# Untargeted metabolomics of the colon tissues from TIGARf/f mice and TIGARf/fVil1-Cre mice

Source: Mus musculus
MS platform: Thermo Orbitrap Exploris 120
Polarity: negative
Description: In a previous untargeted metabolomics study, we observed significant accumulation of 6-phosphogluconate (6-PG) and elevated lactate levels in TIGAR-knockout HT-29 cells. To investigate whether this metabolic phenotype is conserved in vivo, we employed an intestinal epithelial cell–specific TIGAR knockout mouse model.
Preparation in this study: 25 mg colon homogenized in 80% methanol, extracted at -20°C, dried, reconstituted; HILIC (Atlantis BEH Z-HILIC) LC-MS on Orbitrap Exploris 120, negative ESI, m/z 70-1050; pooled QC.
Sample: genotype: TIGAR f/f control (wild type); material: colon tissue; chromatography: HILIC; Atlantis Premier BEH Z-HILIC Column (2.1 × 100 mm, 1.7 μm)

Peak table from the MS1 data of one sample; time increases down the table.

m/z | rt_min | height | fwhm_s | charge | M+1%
179.0561 | 2.86 | 6.0e5 | 1 | - | -
157.0619 | 2.86 | 5.6e5 | 3 | 1 | 14
326.0882 | 2.86 | 4.5e5 | 3 | 1 | 17
184.0728 | 2.86 | 3.9e5 | 3 | - | -
113.0721 | 2.86 | 3.8e5 | 2 | - | -
200.0612 | 2.87 | 1.1e6 | 3 | - | -
116.0353 | 2.87 | 7.0e5 | 1 | - | -
174.0020 | 2.87 | 6.2e5 | 3 | - | -
90.0278 | 2.88 | 1.9e6 | 2 | - | -
71.0139 | 2.88 | 8.3e5 | 2 | 1 | 5
217.1194 | 2.88 | 4.4e5 | 3 | 1 | 12
186.0456 | 2.88 | 2.5e6 | 1 | 1 | 6
215.0537 | 2.88 | 7.9e5 | 3 | 1 | 12
215.0732 | 2.88 | 6.6e5 | 2 | 1 | 8
87.0088 | 2.88 | 6.3e5 | 9 | - | -
185.0432 | 2.88 | 6.0e5 | 3 | - | -
456.1720 | 2.88 | 3.3e5 | 3 | 1 | 20
119.0350 | 2.89 | 1.2e6 | 1 | 1 | 7
142.9986 | 2.89 | 9.9e5 | 5 | - | -
146.0823 | 2.89 | 9.7e5 | 1 | 1 | 8
179.0561 | 2.89 | 8.2e5 | 3 | 1 | 8
85.0043 | 2.89 | 4.6e5 | 10 | - | -
101.0244 | 2.89 | 4.1e5 | 5 | - | -
215.0328 | 2.89 | 5.4e5 | 5 | - | -
367.1049 | 2.89 | 5.2e5 | 4 | - | -
209.0667 | 2.89 | 3.6e5 | 4 | - | -
402.1169 | 2.90 | 4.2e5 | 4 | 1 | 16
160.9914 | 2.90 | 3.8e5 | 3 | - | -
99.0088 | 2.90 | 3.7e5 | 5 | - | -
129.0194 | 2.90 | 1.3e6 | 8 | - | -
146.0823 | 2.90 | 1.1e6 | 2 | 1 | 8
119.0350 | 2.91 | 1.9e6 | 2 | 1 | 4
116.0354 | 2.91 | 1.5e6 | 4 | - | -
75.0088 | 2.91 | 3.3e5 | 9 | - | -
429.1359 | 2.91 | 1.1e6 | 4 | 1 | 16
282.0290 | 2.91 | 4.3e5 | 3 | - | -
481.2077 | 2.92 | 8.6e5 | 4 | 1 | 28
74.0248 | 2.92 | 6.6e5 | 2 | - | -
122.9758 | 2.92 | 4.4e5 | 6 | - | -
98.0247 | 2.92 | 4.1e5 | 2 | - | -
130.0874 | 2.92 | 1.0e6 | 1 | - | -
186.0456 | 2.93 | 1.4e6 | 5 | - | -
90.0278 | 2.93 | 1.0e6 | 1 | - | -
74.0248 | 2.93 | 6.8e5 | 2 | - | -
174.0020 | 2.93 | 5.2e5 | 4 | - | -
160.0615 | 2.94 | 2.4e6 | 3 | - | -
245.0391 | 2.94 | 1.1e6 | 3 | 1 | 7
258.0790 | 2.94 | 3.7e5 | 2 | 1 | 14
116.0717 | 2.94 | 2.3e6 | 1 | - | -
217.0030 | 2.94 | 7.9e5 | 8 | 1 | 9
305.0231 | 2.94 | 3.6e5 | 6 | 1 | 14
130.0874 | 2.95 | 8.8e5 | 2 | - | -
234.9758 | 2.95 | 4.2e5 | 13 | 1 | 6
111.0200 | 2.96 | 3.6e5 | 4 | - | -
168.9893 | 2.97 | 7.1e5 | 1 | - | -
103.0401 | 2.97 | 1.0e6 | 3 | - | -
198.0748 | 2.98 | 1.4e6 | 2 | - | -
199.0377 | 2.98 | 1.2e6 | 2 | 1 | 6
130.0874 | 2.98 | 8.6e5 | 5 | - | -
243.0180 | 2.98 | 8.4e5 | 5 | 1 | 8
300.0395 | 2.99 | 2.7e6 | 4 | 1 | 9
90.0278 | 3.00 | 7.7e5 | 4 | - | -
150.0231 | 3.00 | 3.9e5 | 3 | - | -
228.0853 | 3.00 | 3.8e5 | 6 | - | -
198.0748 | 3.00 | 1.8e6 | 1 | 1 | 8
141.9803 | 3.00 | 5.2e5 | 2 | - | -
128.0717 | 3.00 | 1.4e6 | 4 | 1 | 7
129.0194 | 3.01 | 7.0e5 | 1 | - | -
159.0663 | 3.02 | 1.2e6 | 2 | 1 | 9
255.1326 | 3.02 | 8.2e5 | 5 | 1 | 12
221.0123 | 3.02 | 5.7e5 | 1 | - | -
201.0493 | 3.02 | 3.6e5 | 5 | - | -
129.0194 | 3.03 | 9.7e5 | 2 | - | -
168.9894 | 3.03 | 8.5e5 | 4 | - | -
103.0401 | 3.03 | 7.4e5 | 4 | - | -
87.0088 | 3.03 | 7.4e5 | 3 | 1 | 6
481.2077 | 3.04 | 9.3e5 | 7 | 1 | 26
189.0404 | 3.04 | 4.9e5 | 1 | - | -
88.0404 | 3.04 | 3.4e5 | 3 | - | -
130.0510 | 3.04 | 3.2e5 | 3 | - | -
350.1087 | 3.04 | 1.3e6 | 3 | 1 | 14
162.0560 | 3.04 | 1.3e6 | 1 | - | -
302.9583 | 3.04 | 3.2e5 | 4 | - | -
224.9621 | 3.05 | 1.3e6 | 6 | 1 | 4
283.0783 | 3.05 | 4.9e5 | 4 | 1 | 9
126.9050 | 3.05 | 3.9e5 | 3 | - | -
161.0455 | 3.05 | 3.2e5 | 2 | 1 | 9
141.9803 | 3.05 | 6.3e5 | 4 | - | -
256.0593 | 3.05 | 6.0e5 | 4 | 1 | 10
301.0565 | 3.05 | 4.0e5 | 2 | 1 | 13
190.0437 | 3.06 | 6.8e5 | 1 | - | -
187.0420 | 3.06 | 1.6e6 | 2 | - | -
126.9051 | 3.06 | 4.5e5 | 2 | - | -
207.0492 | 3.07 | 9.8e5 | 2 | 1 | 6
130.0874 | 3.07 | 7.4e5 | 4 | - | -
160.0404 | 3.07 | 6.8e5 | 3 | - | -
141.0169 | 3.07 | 3.2e6 | 3 | - | -
174.0170 | 3.07 | 2.0e6 | 1 | 1 | 6
99.0088 | 3.07 | 8.7e5 | 2 | 1 | 5
288.9657 | 3.07 | 5.0e5 | 2 | - | -
274.0181 | 3.08 | 1.0e6 | 2 | 1 | 9
495.1699 | 3.09 | 2.0e6 | 6 | 1 | 16
215.1289 | 3.09 | 6.2e5 | 2 | 1 | 13
112.0517 | 3.09 | 3.3e5 | 7 | - | -
468.1509 | 3.09 | 6.3e5 | 6 | 1 | 18
131.0350 | 3.10 | 2.5e6 | 2 | 1 | 6
190.0439 | 3.11 | 5.3e5 | 2 | - | -
143.9915 | 3.11 | 3.2e5 | 20 | - | -
187.0419 | 3.12 | 1.1e6 | 5 | - | -
289.0388 | 3.12 | 3.6e5 | 2 | 1 | 15
103.0401 | 3.12 | 3.1e6 | 1 | - | -
168.9894 | 3.12 | 1.2e6 | 6 | - | -
514.6730 | 3.12 | 7.3e5 | 9 | 2 | 47
196.0591 | 3.13 | 1.2e6 | 2 | - | -
130.0874 | 3.13 | 5.4e5 | 2 | - | -
115.0037 | 3.13 | 3.4e5 | 2 | - | -
173.0091 | 3.13 | 8.5e5 | 2 | - | -
101.0244 | 3.13 | 6.3e5 | 1 | - | -
99.0088 | 3.13 | 4.7e5 | 5 | - | -
134.8947 | 3.13 | 3.6e5 | 6 | - | -
513.6651 | 3.13 | 3.3e5 | 7 | - | -
254.0153 | 3.13 | 3.2e5 | 7 | - | -
501.6650 | 3.14 | 5.9e5 | 12 | 2 | 50
168.9893 | 3.14 | 1.2e6 | 1 | 1 | 4
165.0193 | 3.14 | 8.9e5 | 1 | 1 | 10
525.6649 | 3.14 | 4.4e5 | 10 | 1 | 30
85.0295 | 3.14 | 1.5e6 | 3 | 1 | 5
121.0295 | 3.14 | 1.0e6 | 1 | 1 | 10
101.0244 | 3.14 | 7.3e5 | 4 | 1 | 6
328.0453 | 3.14 | 6.4e5 | 8 | 1 | 15
160.0404 | 3.14 | 3.8e5 | 3 | - | -
331.0970 | 3.15 | 5.9e5 | 2 | 1 | 15
251.1013 | 3.15 | 5.1e5 | 6 | - | -
168.9894 | 3.16 | 1.0e6 | 2 | - | -
87.0087 | 3.17 | 4.0e5 | 3 | - | -
199.0336 | 3.17 | 3.3e5 | 7 | - | -
129.0194 | 3.18 | 1.1e6 | 2 | - | -
196.0591 | 3.18 | 1.6e6 | 4 | - | -
187.0419 | 3.18 | 1.4e6 | 4 | - | -
130.0874 | 3.18 | 6.4e5 | 4 | - | -
142.9986 | 3.19 | 1.0e6 | 4 | - | -
181.0718 | 3.19 | 6.7e5 | 5 | - | -
180.0665 | 3.19 | 3.5e5 | 1 | - | -
87.0087 | 3.20 | 4.6e5 | 2 | - | -
116.0717 | 3.20 | 2.8e6 | 5 | - | -
85.0295 | 3.20 | 7.1e5 | 2 | - | -
74.0247 | 3.20 | 4.8e5 | 1 | - | -
187.0419 | 3.21 | 1.2e6 | 1 | - | -
142.9986 | 3.21 | 1.0e6 | 1 | 1 | 6
350.1087 | 3.21 | 6.3e5 | 5 | 1 | 17
116.0353 | 3.21 | 4.3e5 | 3 | - | -
190.0438 | 3.22 | 6.5e5 | 1 | - | -
183.0663 | 3.22 | 6.5e5 | 4 | 1 | 13
74.0248 | 3.22 | 5.8e5 | 1 | - | -
99.0088 | 3.22 | 5.4e5 | 1 | - | -
115.0594 | 3.23 | 8.7e5 | 2 | - | -
217.0030 | 3.23 | 6.9e5 | 8 | - | -
250.0115 | 3.23 | 5.6e5 | 6 | - | -
174.0170 | 3.24 | 7.8e5 | 3 | 1 | 7
274.0181 | 3.24 | 5.1e5 | 3 | 1 | 9
163.0400 | 3.24 | 7.6e5 | 2 | - | -
262.0697 | 3.24 | 7.6e5 | 3 | 1 | 12
284.0517 | 3.24 | 5.3e5 | 3 | 1 | 13
202.0485 | 3.25 | 8.1e5 | 3 | 1 | 11
265.0442 | 3.25 | 1.7e6 | 4 | 1 | 12
383.1219 | 3.25 | 4.8e5 | 4 | 1 | 19
83.0251 | 3.26 | 5.5e5 | 5 | - | -
112.0517 | 3.26 | 3.1e5 | 8 | - | -
181.0699 | 3.27 | 1.3e6 | 4 | 1 | 5
194.9058 | 3.27 | 7.6e5 | 1 | - | -
199.8049 | 3.27 | 7.6e5 | 1 | - | -
116.9286 | 3.28 | 7.5e5 | 12 | - | -
302.0729 | 3.28 | 4.6e5 | 2 | - | -
121.9441 | 3.28 | 3.6e5 | 3 | - | -
195.8108 | 3.28 | 1.3e6 | 5 | - | -
119.9470 | 3.28 | 1.0e6 | 5 | - | -
187.0724 | 3.28 | 3.6e5 | 2 | - | -
371.1360 | 3.28 | 4.9e5 | 2 | - | -
99.0088 | 3.29 | 2.7e6 | 2 | - | -
87.0087 | 3.29 | 2.0e6 | 1 | - | -
116.0717 | 3.29 | 1.6e6 | 5 | - | -
318.1308 | 3.29 | 6.0e5 | 2 | - | -
126.9050 | 3.29 | 4.9e5 | 4 | - | -
80.9651 | 3.29 | 2.0e6 | 1 | - | -
126.0197 | 3.29 | 1.3e6 | 1 | - | -
387.0724 | 3.29 | 1.2e6 | 2 | - | -
237.0881 | 3.29 | 1.1e6 | 2 | - | -
345.1774 | 3.29 | 9.8e5 | 2 | 1 | 15
109.0295 | 3.29 | 8.4e5 | 2 | - | -
298.0812 | 3.29 | 7.6e5 | 2 | - | -
411.1088 | 3.29 | 6.7e5 | 2 | - | -
215.1037 | 3.29 | 6.2e5 | 3 | - | -
337.0393 | 3.29 | 5.9e5 | 2 | - | -
83.0138 | 3.29 | 4.9e5 | 5 | - | -
312.9316 | 3.29 | 4.1e5 | 2 | - | -
301.0427 | 3.29 | 3.9e5 | 4 | - | -
233.0668 | 3.29 | 3.1e5 | 1 | - | -
238.0253 | 3.30 | 1.9e6 | 4 | 1 | 9
163.0401 | 3.30 | 1.2e6 | 4 | - | -
301.0565 | 3.30 | 9.1e5 | 2 | - | -
